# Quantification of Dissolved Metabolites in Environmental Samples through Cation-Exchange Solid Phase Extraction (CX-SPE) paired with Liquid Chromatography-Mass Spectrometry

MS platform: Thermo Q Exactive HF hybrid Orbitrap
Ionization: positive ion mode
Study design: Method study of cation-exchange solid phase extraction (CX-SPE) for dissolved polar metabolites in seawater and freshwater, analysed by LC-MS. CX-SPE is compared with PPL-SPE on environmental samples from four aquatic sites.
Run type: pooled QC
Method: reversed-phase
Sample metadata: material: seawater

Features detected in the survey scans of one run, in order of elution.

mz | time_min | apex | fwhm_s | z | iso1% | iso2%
110.521 | 0.62 | 3.0e5 | 2 | - | - | -
133.097 | 0.63 | 3.8e5 | 2 | - | - | -
307.959 | 0.63 | 3.2e5 | 1 | - | - | -
278.979 | 0.63 | 3.8e5 | 1 | - | - | -
225.972 | 0.63 | 3.6e5 | 2 | - | - | -
165.985 | 0.64 | 4.3e5 | 1 | - | - | -
183.945 | 0.64 | 3.1e5 | 2 | - | - | -
159.936 | 0.64 | 2.8e5 | 2 | - | - | -
350.839 | 0.64 | 2.4e5 | 1 | - | - | -
142.967 | 0.65 | 4.2e5 | 2 | - | - | -
215.897 | 0.65 | 4.1e5 | 2 | - | - | -
250.804 | 0.65 | 4.0e5 | 2 | - | - | -
174.871 | 0.65 | 4.0e5 | 2 | - | - | -
157.939 | 0.65 | 3.8e5 | 2 | - | - | -
236.823 | 0.65 | 3.8e5 | 2 | - | - | -
176.868 | 0.65 | 3.6e5 | 2 | - | - | -
273.856 | 0.65 | 3.5e5 | 2 | - | - | -
173.916 | 0.65 | 3.4e5 | 2 | - | - | -
248.807 | 0.65 | 3.2e5 | 2 | - | - | -
214.943 | 0.65 | 2.9e5 | 1 | - | - | -
231.875 | 0.65 | 2.8e5 | 2 | - | - | -
306.766 | 0.65 | 2.6e5 | 1 | - | - | -
310.760 | 0.65 | 2.3e5 | 1 | - | - | -
334.726 | 0.65 | 2.3e5 | 1 | - | - | -
277.850 | 0.65 | 2.2e5 | 1 | - | - | -
348.747 | 0.66 | 4.0e5 | 1 | - | - | -
308.763 | 0.66 | 3.7e5 | 2 | - | - | -
468.658 | 0.66 | 3.6e5 | 1 | - | - | -
314.875 | 0.66 | 3.5e5 | 2 | - | - | -
354.738 | 0.66 | 3.5e5 | 1 | - | - | -
526.617 | 0.66 | 3.2e5 | 1 | - | - | -
312.879 | 0.66 | 3.0e5 | 2 | - | - | -
296.779 | 0.66 | 2.9e5 | 1 | - | - | -
370.837 | 0.66 | 2.9e5 | 2 | - | - | -
366.722 | 0.66 | 2.7e5 | 2 | - | - | -
374.831 | 0.66 | 2.6e5 | 2 | - | - | -
412.696 | 0.66 | 2.5e5 | 1 | - | - | -
344.839 | 0.66 | 2.5e5 | 2 | - | - | -
286.879 | 0.66 | 2.3e5 | 2 | - | - | -
332.729 | 0.66 | 2.3e5 | 1 | - | - | -
242.858 | 0.66 | 2.2e5 | 2 | - | - | -
424.680 | 0.66 | 2.2e5 | 1 | - | - | -
194.946 | 0.66 | 2.1e5 | 3 | - | - | -
291.830 | 0.66 | 2.1e5 | 1 | - | - | -
528.614 | 0.66 | 2.1e5 | 1 | - | - | -
222.879 | 0.66 | 2.1e5 | 2 | - | - | -
524.620 | 0.66 | 2.0e5 | 1 | - | - | -
316.872 | 0.66 | 1.9e5 | 2 | - | - | -
462.753 | 0.66 | 1.9e5 | 2 | - | - | -
432.789 | 0.66 | 1.9e5 | 1 | - | - | -
252.801 | 0.66 | 1.8e5 | 1 | - | - | -
282.915 | 0.66 | 1.8e5 | 1 | - | - | -
200.877 | 0.66 | 1.7e5 | 2 | - | - | -
392.685 | 0.66 | 1.7e5 | 1 | - | - | -
428.796 | 0.66 | 1.7e5 | 2 | - | - | -
340.874 | 0.66 | 1.7e5 | 2 | - | - | -
402.797 | 0.66 | 1.6e5 | 1 | - | - | -
186.897 | 0.66 | 1.6e5 | 1 | - | - | -
404.794 | 0.66 | 1.5e5 | 1 | - | - | -
202.874 | 0.66 | 1.3e5 | 1 | - | - | -
302.814 | 0.66 | 4.0e5 | 2 | - | - | -
330.753 | 0.66 | 3.7e5 | 1 | - | - | -
270.798 | 0.66 | 3.5e5 | 2 | - | - | -
388.712 | 0.66 | 3.3e5 | 1 | - | - | -
430.793 | 0.66 | 3.0e5 | 2 | - | - | -
252.887 | 0.66 | 3.0e5 | 2 | - | - | -
466.661 | 0.66 | 2.8e5 | 2 | - | - | -
426.677 | 0.66 | 2.6e5 | 1 | - | - | -
274.792 | 0.66 | 2.6e5 | 1 | - | - | -
460.756 | 0.66 | 2.6e5 | 2 | - | - | -
486.658 | 0.66 | 2.5e5 | 1 | - | - | -
244.855 | 0.66 | 2.5e5 | 2 | - | - | -
448.668 | 0.66 | 2.5e5 | 1 | - | - | -
300.817 | 0.66 | 2.3e5 | 1 | - | - | -
290.928 | 0.66 | 2.2e5 | 2 | - | - | -
360.772 | 0.66 | 2.2e5 | 2 | - | - | -
222.941 | 0.66 | 2.2e5 | 3 | - | - | -
312.842 | 0.66 | 2.1e5 | 1 | - | - | -
223.013 | 0.66 | 2.0e5 | 2 | - | - | -
212.839 | 0.66 | 1.9e5 | 2 | - | - | -
346.835 | 0.66 | 1.8e5 | 2 | - | - | -
214.836 | 0.66 | 1.7e5 | 1 | - | - | -
221.017 | 0.66 | 1.6e5 | 4 | - | - | -
334.893 | 0.66 | 1.6e5 | 2 | - | - | -
304.811 | 0.66 | 1.6e5 | 1 | - | - | -
358.775 | 0.66 | 1.5e5 | 1 | - | - | -
156.954 | 0.66 | 1.4e5 | 2 | - | - | -
194.928 | 0.66 | 1.3e5 | 1 | - | - | -
280.838 | 0.66 | 1.1e5 | 1 | - | - | -
326.805 | 0.67 | 4.3e5 | 1 | - | - | -
98.919 | 0.67 | 4.1e5 | 2 | - | - | -
248.939 | 0.67 | 4.0e5 | 2 | - | - | -
548.611 | 0.67 | 4.0e5 | 1 | - | - | -
450.754 | 0.67 | 3.9e5 | 1 | - | - | -
260.815 | 0.67 | 3.8e5 | 2 | - | - | -
268.847 | 0.67 | 3.5e5 | 1 | - | - | -
458.786 | 0.67 | 3.1e5 | 1 | - | - | -
390.709 | 0.67 | 2.7e5 | 1 | - | - | -
199.997 | 0.67 | 2.4e5 | 3 | - | - | -
332.750 | 0.67 | 2.4e5 | 1 | - | - | -
